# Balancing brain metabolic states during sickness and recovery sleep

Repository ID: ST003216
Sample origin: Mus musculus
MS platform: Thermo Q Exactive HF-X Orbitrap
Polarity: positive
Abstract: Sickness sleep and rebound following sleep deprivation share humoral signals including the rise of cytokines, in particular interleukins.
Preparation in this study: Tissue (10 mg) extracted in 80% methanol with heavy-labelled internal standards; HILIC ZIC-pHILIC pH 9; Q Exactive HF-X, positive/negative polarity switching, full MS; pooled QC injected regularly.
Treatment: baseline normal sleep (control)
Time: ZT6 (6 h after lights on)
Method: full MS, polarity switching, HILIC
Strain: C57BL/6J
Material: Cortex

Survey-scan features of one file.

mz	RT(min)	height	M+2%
126.0548	7.10	2.6e5	-
72.0807	7.12	4.1e6	-
212.0890	7.12	1.1e6	-
166.0723	7.12	5.8e5	-
203.1389	7.12	5.0e5	-
344.9217	7.14	9.4e5	-
327.8951	7.14	8.8e5	-
325.8974	7.14	8.5e5	-
319.1131	7.14	3.7e5	-
346.9190	7.14	2.6e5	-
342.9240	7.16	8.7e5	-
84.0807	7.16	6.2e5	-
210.0974	7.16	4.7e5	-
116.0705	7.18	2.3e6	-
195.1054	7.18	5.6e5	-
212.1072	7.18	2.7e5	-
119.0895	7.19	2.7e6	-
123.0966	7.19	1.2e6	-
210.0609	7.19	1.2e6	-
192.0501	7.19	8.7e5	-
212.1211	7.19	8.3e5	-
118.0761	7.19	4.1e5	-
153.0757	7.19	3.3e5	-
198.0971	7.19	2.7e5	-
244.0942	7.21	1.3e6	-
183.0433	7.21	4.0e5	-
176.0916	7.21	3.6e5	-
160.0968	7.23	1.4e6	-
254.0802	7.23	4.8e5	-
133.0607	7.23	3.2e5	-
75.0755	7.25	1.1e6	-
873.0736	7.25	3.6e5	-
716.0604	7.25	3.3e5	-
166.1073	7.25	2.8e5	-
205.1041	7.25	2.5e5	-
212.1194	7.27	8.1e5	-
162.0760	7.27	4.0e5	-
335.1095	7.27	3.7e5	-
336.0525	7.27	2.6e5	-
121.0810	7.29	3.1e6	-
